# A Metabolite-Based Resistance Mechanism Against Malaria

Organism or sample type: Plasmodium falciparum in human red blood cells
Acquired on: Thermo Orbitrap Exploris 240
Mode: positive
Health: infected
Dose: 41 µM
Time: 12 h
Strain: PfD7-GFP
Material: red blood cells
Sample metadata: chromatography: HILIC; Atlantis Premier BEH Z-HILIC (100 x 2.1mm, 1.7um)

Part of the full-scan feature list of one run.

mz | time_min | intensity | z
556.441 | 1.49 | 8.0e4 | -
681.482 | 1.49 | 6.5e4 | -
185.983 | 1.49 | 6.0e4 | -
83.060 | 1.51 | 2.0e5 | -
438.378 | 1.51 | 1.7e5 | -
394.352 | 1.51 | 1.7e5 | -
68.687 | 1.51 | 1.5e5 | -
391.149 | 1.51 | 1.4e5 | -
496.420 | 1.51 | 9.9e4 | -
705.243 | 1.51 | 8.5e4 | -
540.446 | 1.51 | 7.5e4 | -
584.472 | 1.51 | 6.3e4 | -
186.221 | 1.52 | 5.0e5 | -
80.020 | 1.52 | 4.8e5 | -
452.394 | 1.52 | 1.4e5 | -
350.326 | 1.52 | 8.6e4 | -
420.331 | 1.52 | 8.4e4 | -
298.185 | 1.52 | 6.1e4 | -
600.467 | 1.52 | 5.6e4 | -
76.039 | 1.54 | 4.5e5 | -
68.243 | 1.54 | 3.5e5 | -
68.687 | 1.54 | 3.4e5 | -
661.233 | 1.54 | 3.2e5 | 1
90.055 | 1.54 | 2.5e5 | -
341.243 | 1.54 | 1.8e5 | -
380.336 | 1.54 | 1.4e5 | -
660.166 | 1.54 | 1.4e5 | -
652.148 | 1.54 | 1.3e5 | -
698.141 | 1.54 | 1.3e5 | -
450.320 | 1.55 | 3.2e5 | -
154.045 | 1.55 | 2.8e5 | -
655.207 | 1.55 | 2.3e5 | 1
803.296 | 1.55 | 2.3e5 | 1
675.212 | 1.55 | 2.2e5 | 1
686.169 | 1.55 | 1.8e5 | -
720.234 | 1.55 | 1.6e5 | -
73.023 | 1.55 | 1.4e5 | -
408.368 | 1.55 | 1.3e5 | -
116.070 | 1.55 | 1.3e5 | -
154.296 | 1.55 | 1.2e5 | -
512.415 | 1.55 | 1.0e5 | -
614.482 | 1.55 | 9.1e4 | -
154.043 | 1.55 | 8.5e4 | -
168.123 | 1.57 | 5.0e5 | -
120.047 | 1.57 | 4.8e5 | -
301.957 | 1.57 | 3.9e5 | -
815.260 | 1.57 | 3.4e5 | -
139.123 | 1.57 | 1.7e5 | -
173.548 | 1.57 | 1.6e5 | -
363.154 | 1.57 | 1.5e5 | -
664.160 | 1.57 | 1.4e5 | -
616.114 | 1.57 | 1.3e5 | -
384.295 | 1.57 | 1.2e5 | -
524.370 | 1.58 | 2.1e5 | -
526.430 | 1.58 | 1.8e5 | -
62.018 | 1.58 | 1.6e5 | -
468.344 | 1.58 | 1.4e5 | -
707.221 | 1.58 | 1.3e5 | -
632.169 | 1.58 | 1.1e5 | -
452.321 | 1.58 | 7.2e4 | -
288.253 | 1.58 | 6.0e4 | -
172.133 | 1.60 | 2.8e5 | -
336.310 | 1.60 | 1.5e5 | -
356.280 | 1.60 | 7.1e4 | -
176.128 | 1.61 | 6.2e4 | -
146.154 | 1.63 | 2.3e5 | -
84.081 | 1.63 | 1.8e5 | -
68.687 | 1.63 | 1.5e5 | -
682.167 | 1.63 | 1.4e5 | -
79.026 | 1.63 | 9.1e4 | -
853.274 | 1.63 | 8.1e4 | -
346.222 | 1.63 | 6.8e4 | -
721.236 | 1.63 | 6.1e4 | -
600.466 | 1.63 | 5.8e4 | -
706.218 | 1.64 | 2.9e5 | -
660.212 | 1.64 | 1.9e5 | -
194.117 | 1.64 | 1.6e5 | -
334.222 | 1.64 | 1.1e5 | -
94.032 | 1.64 | 1.1e5 | -
652.148 | 1.64 | 1.0e5 | -
154.296 | 1.64 | 5.9e4 | -
98.071 | 1.64 | 5.8e4 | -
316.211 | 1.64 | 5.7e4 | -
139.050 | 1.66 | 5.0e5 | -
171.149 | 1.66 | 3.1e5 | -
674.216 | 1.66 | 8.9e4 | -
121.039 | 1.66 | 8.0e4 | -
256.299 | 1.66 | 6.8e4 | -
132.102 | 1.68 | 2.5e5 | -
188.164 | 1.68 | 7.4e4 | -
807.236 | 1.68 | 5.7e4 | -
570.456 | 1.69 | 1.2e5 | -
344.138 | 1.69 | 8.1e4 | -
331.165 | 1.69 | 6.5e4 | -
357.133 | 1.69 | 6.3e4 | -
114.091 | 1.69 | 6.3e4 | -
321.062 | 1.71 | 1.9e5 | -
343.118 | 1.71 | 1.5e5 | -
337.036 | 1.71 | 1.2e5 | -
653.140 | 1.71 | 1.0e5 | -
145.032 | 1.71 | 9.8e4 | -
496.420 | 1.71 | 7.8e4 | 1
81.025 | 1.72 | 1.1e5 | -
402.233 | 1.72 | 6.5e4 | -
496.200 | 1.72 | 5.8e4 | -
202.107 | 1.72 | 5.7e4 | -
835.285 | 1.74 | 4.5e5 | 1
68.687 | 1.74 | 1.3e5 | -
143.081 | 1.74 | 7.0e4 | -
102.127 | 1.75 | 4.3e5 | 1
616.227 | 1.75 | 1.3e5 | -
857.267 | 1.75 | 6.5e4 | 1
176.074 | 1.77 | 4.7e5 | -
88.112 | 1.77 | 7.5e4 | -
203.139 | 1.77 | 5.8e4 | -
616.208 | 1.78 | 3.9e5 | -
540.446 | 1.78 | 6.1e4 | -
168.069 | 1.80 | 1.0e5 | -
466.316 | 1.80 | 9.4e4 | 1
805.275 | 1.80 | 6.2e4 | -
195.122 | 1.82 | 4.0e5 | -
200.091 | 1.82 | 8.5e4 | -
211.076 | 1.82 | 7.9e4 | -
556.441 | 1.82 | 7.9e4 | -
194.117 | 1.83 | 1.7e5 | -
168.060 | 1.83 | 1.1e5 | -
118.122 | 1.83 | 8.8e4 | -
722.118 | 1.83 | 7.0e4 | -
180.081 | 1.85 | 5.4e5 | -
190.047 | 1.85 | 1.0e5 | -
617.135 | 1.85 | 6.0e4 | -
111.091 | 1.86 | 2.8e5 | -
212.072 | 1.86 | 2.5e5 | 1
293.149 | 1.86 | 1.6e5 | -
781.238 | 1.86 | 1.3e5 | 1
80.024 | 1.88 | 5.3e5 | -
83.060 | 1.88 | 2.8e5 | -
358.207 | 1.88 | 1.1e5 | -
184.096 | 1.88 | 7.1e4 | -
332.217 | 1.88 | 6.9e4 | -
169.062 | 1.88 | 6.7e4 | -
194.117 | 1.91 | 1.7e5 | -
72.081 | 1.92 | 9.9e4 | -
162.057 | 1.92 | 8.5e4 | -
791.242 | 1.95 | 3.0e5 | 1
159.047 | 1.95 | 2.4e5 | -
178.069 | 1.95 | 1.5e5 | -
87.026 | 1.95 | 8.5e4 | -
795.249 | 1.97 | 1.4e5 | 1
194.117 | 1.99 | 1.8e5 | -
314.180 | 1.99 | 1.3e5 | -
251.077 | 2.00 | 2.3e5 | -
266.138 | 2.00 | 1.5e5 | -
137.046 | 2.00 | 8.1e4 | -
184.985 | 2.03 | 2.1e5 | -
616.114 | 2.03 | 5.7e4 | -
651.144 | 2.05 | 2.3e5 | -
160.108 | 2.05 | 1.0e5 | -
97.076 | 2.06 | 1.7e5 | -
617.152 | 2.06 | 1.1e5 | -
420.331 | 2.06 | 7.3e4 | 1
171.149 | 2.08 | 3.2e5 | -
76.039 | 2.08 | 3.1e5 | -
100.112 | 2.08 | 1.0e5 | -
692.105 | 2.08 | 6.0e4 | -
195.122 | 2.09 | 4.4e5 | -
61.048 | 2.09 | 1.6e5 | -
353.047 | 2.09 | 1.4e5 | 1
397.153 | 2.09 | 9.0e4 | 1
267.145 | 2.09 | 8.1e4 | -
244.154 | 2.11 | 1.4e5 | -
68.687 | 2.11 | 8.1e4 | -
83.060 | 2.12 | 2.6e5 | -
172.133 | 2.12 | 2.5e5 | -
692.183 | 2.12 | 8.4e4 | -
691.112 | 2.12 | 6.0e4 | -
100.112 | 2.14 | 1.9e5 | -
674.134 | 2.14 | 1.2e5 | -
375.321 | 2.14 | 1.0e5 | 1
135.103 | 2.14 | 6.4e4 | -
130.086 | 2.16 | 2.7e5 | 1
111.091 | 2.19 | 2.3e5 | -
706.144 | 2.19 | 6.8e4 | -
146.980 | 2.19 | 6.1e4 | -
690.108 | 2.20 | 1.4e5 | -
785.249 | 2.22 | 8.0e4 | 1
246.097 | 2.22 | 8.0e4 | -
298.185 | 2.22 | 5.7e4 | -
114.066 | 2.25 | 2.2e5 | -
331.161 | 2.25 | 9.2e4 | -
275.110 | 2.25 | 5.9e4 | -
347.123 | 2.26 | 1.5e5 | -
152.070 | 2.28 | 2.5e5 | 1
76.039 | 2.29 | 3.2e5 | -
171.149 | 2.29 | 3.0e5 | -
118.122 | 2.31 | 2.9e5 | -
751.230 | 2.32 | 8.0e4 | 1
377.145 | 2.35 | 2.4e5 | -
118.086 | 2.35 | 2.2e5 | -
675.137 | 2.35 | 5.9e4 | -
